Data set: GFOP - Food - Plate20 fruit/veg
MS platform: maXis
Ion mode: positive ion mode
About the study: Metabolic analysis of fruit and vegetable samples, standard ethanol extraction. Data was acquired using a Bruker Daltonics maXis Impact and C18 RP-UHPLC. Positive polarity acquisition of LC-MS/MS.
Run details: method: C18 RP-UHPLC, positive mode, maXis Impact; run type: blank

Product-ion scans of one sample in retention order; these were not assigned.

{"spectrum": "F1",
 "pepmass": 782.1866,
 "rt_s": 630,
 "Mz": [146.9836, 184.0734, 225.0417, 356.0745, 357.0632, 645.5920, 659.5935, 780.5614, 782.1866],
 "rel": [8, 100, 4, 5, 5, 6, 5, 5, 47]}

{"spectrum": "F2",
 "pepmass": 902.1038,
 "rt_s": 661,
 "Mz": [475.2954, 533.3347, 765.4985, 902.0979],
 "rel": [5, 3, 3, 100]}

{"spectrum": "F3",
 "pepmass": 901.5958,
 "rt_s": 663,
 "Mz": [87.0453, 307.2664, 475.2859, 591.3677, 601.5076, 649.4260, 901.5987],
 "rel": [5, 5, 6, 8, 5, 5, 100]}

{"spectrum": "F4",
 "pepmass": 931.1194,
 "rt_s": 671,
 "Mz": [337.1703, 577.5172, 599.5090, 601.5178, 603.5372, 649.4155, 882.6011, 928.1515, 928.6508, 931.1179],
 "rel": [5, 3, 3, 5, 3, 3, 3, 3, 5, 100]}

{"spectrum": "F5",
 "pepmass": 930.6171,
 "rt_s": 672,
 "Mz": [337.1687, 533.3312, 601.5285, 649.4146, 765.4980, 928.1349, 930.6203],
 "rel": [3, 3, 4, 4, 3, 3, 100]}

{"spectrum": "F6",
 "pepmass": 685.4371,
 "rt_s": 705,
 "Mz": [685.4368],
 "rel": [100]}

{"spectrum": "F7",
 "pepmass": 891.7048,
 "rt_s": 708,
 "Mz": [319.2254, 574.4875, 613.4710, 635.4103, 635.4581, 891.7063],
 "rel": [7, 2, 3, 2, 3, 100]}

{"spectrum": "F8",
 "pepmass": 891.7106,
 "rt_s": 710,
 "Mz": [317.2106, 319.2236, 573.4849, 613.4810, 614.4906, 615.4884, 635.4669, 891.7079],
 "rel": [2, 7, 2, 5, 3, 2, 7, 100]}

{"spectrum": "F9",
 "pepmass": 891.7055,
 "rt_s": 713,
 "Mz": [317.2113, 319.2240, 320.2264, 573.4931, 595.4565, 596.4886, 613.4781, 614.4906, 635.4656, 891.7064],
 "rel": [2, 7, 1, 2, 1, 1, 4, 2, 4, 100]}

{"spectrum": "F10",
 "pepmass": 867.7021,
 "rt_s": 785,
 "Mz": [317.2094, 318.2135, 551.5059, 552.5197, 575.4984, 611.4617, 612.4663, 613.4674, 867.7060],
 "rel": [9, 1, 2, 1, 1, 6, 3, 1, 100]}

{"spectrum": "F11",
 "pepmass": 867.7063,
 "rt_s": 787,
 "Mz": [207.9990, 239.2361, 317.2082, 318.2114, 551.4980, 552.5079, 553.5110, 573.4857, 611.4672, 612.4694, 864.5238, 867.7051],
 "rel": [1, 1, 7, 2, 2, 1, 1, 1, 8, 3, 1, 100]}

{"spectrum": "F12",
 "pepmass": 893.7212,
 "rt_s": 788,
 "Mz": [158.9644, 200.9536, 207.9991, 216.9257, 226.9482, 261.2237, 317.2107, 319.2263, 362.9309, 420.8879, 575.4908, 597.4886, 598.4871, 599.5104, 600.5085, 601.5121, 613.4794, 615.4876, 619.4441, 619.4789, 637.4968, 638.4834, 891.6581, 891.7055, 893.7207],
 "rel": [2, 2, 3, 2, 8, 3, 2, 12, 2, 5, 2, 8, 3, 10, 2, 3, 4, 2, 2, 2, 7, 2, 2, 2, 100]}

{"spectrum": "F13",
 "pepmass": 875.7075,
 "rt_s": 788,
 "Mz": [146.9823, 200.9494, 226.9526, 261.2182, 278.9376, 283.0197, 286.9886, 336.9231, 362.9281, 472.9029, 573.4902, 575.5034, 576.5048, 577.5179, 595.4738, 597.4886, 598.4875, 599.5054, 619.4666, 627.5325, 751.5205, 810.6053, 811.6075, 873.6966, 875.7115],
 "rel": [5, 4, 9, 3, 2, 4, 10, 3, 2, 3, 4, 6, 4, 4, 4, 9, 5, 4, 4, 3, 4, 10, 3, 14, 100]}
